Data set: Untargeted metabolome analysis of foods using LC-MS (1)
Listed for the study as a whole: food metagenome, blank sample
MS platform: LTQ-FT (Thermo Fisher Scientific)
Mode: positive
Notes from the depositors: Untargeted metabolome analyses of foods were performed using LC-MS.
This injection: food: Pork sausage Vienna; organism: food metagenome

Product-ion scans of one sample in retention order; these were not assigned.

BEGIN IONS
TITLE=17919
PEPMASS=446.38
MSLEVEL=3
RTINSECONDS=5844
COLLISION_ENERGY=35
292.3431 999
END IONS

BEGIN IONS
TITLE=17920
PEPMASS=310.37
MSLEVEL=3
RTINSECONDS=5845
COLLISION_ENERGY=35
96.9054 76
99.7751 61
109.1736 82
127.9476 267
135.1383 33
168.7045 104
292.3617 999
END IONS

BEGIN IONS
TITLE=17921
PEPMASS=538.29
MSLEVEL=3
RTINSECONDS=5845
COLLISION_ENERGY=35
187.0455 84
192.0136 11
219.0473 63
249.2623 48
250.8460 20
255.0651 26
258.4118 12
267.0336 15
279.1418 19
281.2308 17
303.3300 17
305.1869 23
331.2029 35
336.2648 156
362.3244 28
371.2504 84
372.2493 18
383.1692 14
388.4156 31
395.2297 17
397.3113 39
407.2582 26
409.2936 19
416.3777 54
425.2819 304
426.3008 18
427.2921 26
435.2712 77
453.1447 999
454.2729 29
455.2545 13
494.2111 21
496.3272 12
510.4006 457
511.5535 14
520.3213 34
END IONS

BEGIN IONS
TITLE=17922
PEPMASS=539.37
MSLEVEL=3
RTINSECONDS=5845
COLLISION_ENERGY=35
185.0765 25
187.0253 102
188.0573 75
200.9261 27
201.8700 29
238.1125 24
239.3217 41
249.0671 68
259.4063 19
279.1687 68
306.3073 83
327.0158 47
332.6184 39
336.2573 52
337.0560 198
351.3123 20
363.2507 21
370.2022 37
371.3096 45
396.3005 35
398.5645 32
408.2433 57
416.3361 56
417.2950 31
424.1533 29
425.2966 91
426.2867 426
428.1053 23
436.2046 74
452.9276 156
454.1906 999
493.4316 38
494.0782 35
510.8583 156
511.4705 500
521.3505 108
END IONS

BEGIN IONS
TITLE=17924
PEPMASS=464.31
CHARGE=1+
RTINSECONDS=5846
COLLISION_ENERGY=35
310.3488 323
390.3132 26
446.3316 999
END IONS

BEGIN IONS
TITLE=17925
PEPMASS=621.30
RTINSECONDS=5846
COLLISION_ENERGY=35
187.1276 56
189.2323 73
195.1106 34
225.2023 63
269.1310 40
317.1477 53
323.3102 22
325.7864 42
335.3185 43
361.3576 329
364.8775 197
379.0621 97
380.2820 52
431.2327 37
432.3501 66
448.4393 185
449.4050 22
488.7767 116
503.3616 66
536.2641 119
538.3730 56
547.3309 23
549.3522 22
575.3755 140
585.3663 28
587.0762 36
602.9506 922
603.6437 999
END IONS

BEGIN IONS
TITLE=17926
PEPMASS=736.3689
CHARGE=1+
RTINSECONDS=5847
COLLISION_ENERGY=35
270.0879 13
379.2721 23
380.1715 15
437.8636 16
465.2920 15
467.4424 14
531.8561 13
538.3168 228
541.5898 52
542.3763 71
543.5324 17
547.5056 14
561.5934 12
612.6332 47
623.2542 999
626.6057 21
651.3593 15
660.4589 36
709.4210 26
718.1568 13
719.1819 15
END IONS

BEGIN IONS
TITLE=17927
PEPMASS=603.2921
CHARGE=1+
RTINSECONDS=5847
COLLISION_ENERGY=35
184.9871 20
203.2528 42
261.0488 41
269.2850 999
293.2892 33
299.0690 64
303.2499 35
317.1496 415
318.1548 42
325.2715 25
335.2014 31
343.2821 87
361.3350 914
365.1716 20
371.0422 37
414.4878 41
415.3616 39
423.2093 26
427.2319 22
435.7389 41
441.2747 160
449.4091 115
463.4629 58
473.3766 22
490.0942 50
494.1650 31
521.5354 23
535.2704 27
544.6829 28
557.3137 35
558.0135 29
565.9326 30
566.7505 30
584.6498 148
585.3356 607
586.1610 49
END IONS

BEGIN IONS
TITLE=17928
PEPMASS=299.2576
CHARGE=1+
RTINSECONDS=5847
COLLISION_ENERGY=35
263.2387 39
281.1973 999
END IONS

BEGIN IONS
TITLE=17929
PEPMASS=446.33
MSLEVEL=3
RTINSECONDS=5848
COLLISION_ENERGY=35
292.3355 999
END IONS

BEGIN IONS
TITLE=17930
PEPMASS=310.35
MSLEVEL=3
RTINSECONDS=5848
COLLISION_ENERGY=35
94.7666 87
100.2313 15
109.1262 69
127.8416 138
144.1738 22
194.2067 67
228.5263 35
231.0804 40
250.6213 90
266.5149 29
292.3754 999
295.3610 149
END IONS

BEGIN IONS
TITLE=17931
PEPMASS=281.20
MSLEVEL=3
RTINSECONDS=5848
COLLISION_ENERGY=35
96.9946 14
111.0337 22
122.6258 25
137.1753 21
138.0951 17
153.0357 12
155.1276 36
165.1742 50
168.0225 76
169.0769 14
171.2496 42
175.4128 31
181.1586 33
183.1226 83
193.1536 27
197.0922 130
203.2230 24
207.0232 40
211.2467 10
221.3478 37
223.3321 11
225.1064 53
235.0526 73
245.3618 136
262.1289 45
263.3375 999
265.2391 34
END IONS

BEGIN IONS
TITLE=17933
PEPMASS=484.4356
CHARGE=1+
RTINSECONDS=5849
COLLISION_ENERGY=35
144.0697 51
214.8841 14
305.2676 25
314.2895 15
323.1858 193
337.4045 12
408.0863 12
425.3824 999
435.1639 14
448.7796 40
456.4017 18
467.4295 37
474.8006 16
END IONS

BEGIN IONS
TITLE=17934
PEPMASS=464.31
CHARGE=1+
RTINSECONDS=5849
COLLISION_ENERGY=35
310.3635 316
390.4435 26
446.3371 999
END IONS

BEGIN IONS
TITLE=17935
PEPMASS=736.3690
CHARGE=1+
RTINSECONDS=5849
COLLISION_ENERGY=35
282.8995 24
320.0901 16
379.3344 50
380.2003 21
482.2247 28
504.8674 15
507.0111 20
521.0989 31
538.3843 58
541.4692 14
542.2802 105
623.1660 999
623.9108 11
630.3821 26
639.8674 22
651.2224 34
652.1832 21
663.3129 88
699.3448 12
705.1024 16
718.1242 24
END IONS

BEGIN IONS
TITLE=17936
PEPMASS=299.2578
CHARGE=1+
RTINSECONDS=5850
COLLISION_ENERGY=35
263.2613 37
271.2703 11
281.1773 999
END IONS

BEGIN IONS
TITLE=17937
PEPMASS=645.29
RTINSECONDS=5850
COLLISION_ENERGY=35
284.0028 17
299.2957 12
323.2612 38
334.1879 999
335.2431 87
371.4529 13
375.3894 26
377.2699 33
384.3315 23
398.3085 144
399.1831 53
462.8329 11
464.2823 41
465.2840 44
472.8018 24
473.6558 12
482.6931 15
496.2549 15
497.3109 34
498.7151 13
509.3446 70
510.3458 14
532.6206 40
560.3450 52
609.6371 24
617.6213 23
626.6019 21
627.5654 38
631.4100 12
END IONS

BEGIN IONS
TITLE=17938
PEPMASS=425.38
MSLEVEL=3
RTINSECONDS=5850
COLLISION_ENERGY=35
208.7546 169
237.1429 59
289.8593 65
305.1156 150
323.2088 999
END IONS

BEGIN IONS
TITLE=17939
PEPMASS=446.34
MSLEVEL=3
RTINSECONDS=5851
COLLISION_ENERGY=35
292.3542 999
END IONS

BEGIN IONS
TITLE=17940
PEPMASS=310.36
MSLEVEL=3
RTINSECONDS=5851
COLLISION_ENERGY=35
95.0755 545
108.9029 280
120.9242 110
122.7823 529
128.0233 189
212.1715 115
266.4333 999
292.3438 295
305.0859 247
END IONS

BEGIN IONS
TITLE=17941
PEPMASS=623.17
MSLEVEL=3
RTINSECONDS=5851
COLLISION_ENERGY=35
181.7678 28
292.8110 31
390.2145 64
402.4752 41
510.4163 94
538.2158 999
END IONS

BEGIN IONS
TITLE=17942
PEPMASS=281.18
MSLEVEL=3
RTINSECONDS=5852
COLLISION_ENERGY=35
97.1285 38
106.8426 23
123.2884 13
155.1513 54
156.9392 95
181.2130 35
183.0296 12
185.0911 31
189.2252 31
196.9322 24
199.1890 62
206.6438 10
207.4421 76
222.5850 30
235.0824 185
237.0041 71
245.3132 359
263.2144 999
END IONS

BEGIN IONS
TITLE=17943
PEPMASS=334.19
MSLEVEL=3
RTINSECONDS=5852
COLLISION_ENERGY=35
133.4164 999
END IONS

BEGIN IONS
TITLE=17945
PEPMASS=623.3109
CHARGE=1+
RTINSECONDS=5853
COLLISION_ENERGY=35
390.2446 12
425.2616 14
453.2208 60
475.3003 20
510.1976 32
538.2210 999
END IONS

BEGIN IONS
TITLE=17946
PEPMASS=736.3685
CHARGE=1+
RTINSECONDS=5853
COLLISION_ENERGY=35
352.3131 16
379.2889 27
380.2699 11
397.4688 13
398.7549 30
406.4732 29
438.3792 20
524.6312 16
536.5156 13
538.3118 132
541.2807 11
542.3333 54
547.5112 11
623.3298 999
648.6880 30
663.4340 15
704.5722 12
717.7664 42
END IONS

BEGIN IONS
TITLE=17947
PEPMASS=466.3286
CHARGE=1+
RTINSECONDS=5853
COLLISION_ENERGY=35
293.2990 11
422.6757 23
423.2871 251
447.3203 388
448.3170 999
END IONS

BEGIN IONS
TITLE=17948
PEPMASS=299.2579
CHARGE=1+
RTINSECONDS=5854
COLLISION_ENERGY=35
263.1894 34
281.1649 999
END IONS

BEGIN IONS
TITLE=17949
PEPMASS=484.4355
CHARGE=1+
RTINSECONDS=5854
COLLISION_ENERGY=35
144.1909 22
171.1050 29
180.8971 21
205.1704 25
216.9526 16
249.2221 65
323.2571 255
324.2878 33
393.2748 67
423.3729 33
425.3812 999
438.2416 20
448.8522 37
452.2588 98
466.2256 76
467.4348 59
478.5186 13
END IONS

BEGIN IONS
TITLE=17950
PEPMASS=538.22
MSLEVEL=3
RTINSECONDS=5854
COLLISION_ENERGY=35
165.9236 12
187.0715 95
200.7704 11
227.1643 11
267.0724 20
277.1861 17
303.0749 11
305.3234 11
336.2616 112
362.3055 54
371.1445 27
377.1943 12
387.0064 13
388.2058 20
390.3058 37
395.4559 21
397.2687 39
409.1482 15
425.2505 261
427.1621 18
435.2512 111
453.2308 999
455.3031 11
494.0861 12
510.2678 519
520.2105 18
END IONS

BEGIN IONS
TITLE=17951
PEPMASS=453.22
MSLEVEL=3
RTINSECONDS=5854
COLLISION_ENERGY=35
127.8904 60
129.1178 82
135.0108 14
155.1581 60
162.9897 76
180.7393 65
187.0413 639
196.7955 37
198.9469 108
201.1440 111
237.2951 40
239.0175 52
255.3081 27
267.5627 33
276.7927 39
285.1913 31
305.4200 110
331.1802 39
379.2884 52
397.3375 131
405.1035 37
407.7610 63
423.4796 103
425.3501 999
435.2863 112
END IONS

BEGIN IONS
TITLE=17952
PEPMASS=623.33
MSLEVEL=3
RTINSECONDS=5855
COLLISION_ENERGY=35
312.1731 96
329.7360 16
425.2659 19
453.1118 68
510.4492 105
538.3198 999
END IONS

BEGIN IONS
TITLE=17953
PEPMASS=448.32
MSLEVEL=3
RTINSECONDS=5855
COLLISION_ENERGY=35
154.9173 268
168.7368 60
178.9509 44
179.6662 23
181.1242 61
250.8190 161
278.7235 67
292.5044 313
293.2674 491
294.4601 999
318.1027 28
350.6159 116
392.6877 26
405.3037 35
END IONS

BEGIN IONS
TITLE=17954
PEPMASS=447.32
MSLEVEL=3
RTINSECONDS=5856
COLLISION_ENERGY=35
155.0822 15
209.2741 19
292.3856 262
293.4456 999
294.4148 176
295.0181 24
END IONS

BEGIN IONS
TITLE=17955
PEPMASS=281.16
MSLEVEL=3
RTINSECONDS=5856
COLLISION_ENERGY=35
82.8028 31
85.2344 14
90.9842 10
109.1151 30
117.0028 22
121.0202 43
125.1385 21
133.2115 11
135.1071 31
150.9442 90
154.9321 42
161.1862 43
164.9970 57
170.9243 23
175.1640 22
183.0754 75
197.4237 27
199.0165 16
201.1170 59
206.9113 33
216.9284 15
221.5266 29
223.2098 17
224.9377 14
235.2542 62
239.5074 13
245.2413 368
251.2555 95
253.5625 20
263.3029 999
264.1235 20
265.9432 38
END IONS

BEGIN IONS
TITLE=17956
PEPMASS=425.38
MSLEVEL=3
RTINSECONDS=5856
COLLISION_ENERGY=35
136.7522 235
235.3765 44
305.0341 860
323.2697 999
341.5431 585
END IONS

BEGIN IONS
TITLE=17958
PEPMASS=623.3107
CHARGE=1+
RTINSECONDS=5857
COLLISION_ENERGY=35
390.3029 12
453.0777 65
475.3870 15
510.4167 31
538.2704 999
END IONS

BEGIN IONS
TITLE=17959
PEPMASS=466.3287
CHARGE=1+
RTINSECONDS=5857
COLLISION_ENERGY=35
154.9832 14
172.7857 15
293.3193 13
310.3770 25
405.0662 14
423.3102 232
447.2441 148
448.3651 999
END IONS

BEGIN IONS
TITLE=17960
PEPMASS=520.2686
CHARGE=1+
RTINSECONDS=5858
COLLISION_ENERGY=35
184.0557 11
293.1077 35
369.0534 79
383.0446 41
489.2327 999
502.4440 75
END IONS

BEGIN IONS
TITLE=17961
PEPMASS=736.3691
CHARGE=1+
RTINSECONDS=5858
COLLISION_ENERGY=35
212.9490 70
419.6556 47
433.3179 22
509.0381 35
538.4026 114
539.1514 20
543.5777 57
544.7924 24
624.1516 999
624.7770 39
664.5902 18
687.6241 15
703.4754 18
END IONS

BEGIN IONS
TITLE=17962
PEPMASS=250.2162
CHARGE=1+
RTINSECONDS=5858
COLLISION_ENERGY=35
72.9446 22
76.9444 14
78.9979 106
80.8740 77
91.0162 48
93.0445 62
94.9561 291
97.1272 103
98.0018 198
104.8717 121
106.9237 183
108.9798 49
114.1389 22
119.0893 180
123.0935 38
123.9790 35
125.9828 46
133.0208 74
135.1593 10
137.0023 44
140.1715 16
150.9170 16
152.0519 151
154.0581 28
161.1154 296
166.1021 33
179.0070 999
182.2063 26
194.0962 25
196.1953 279
232.1835 143
233.2578 47
END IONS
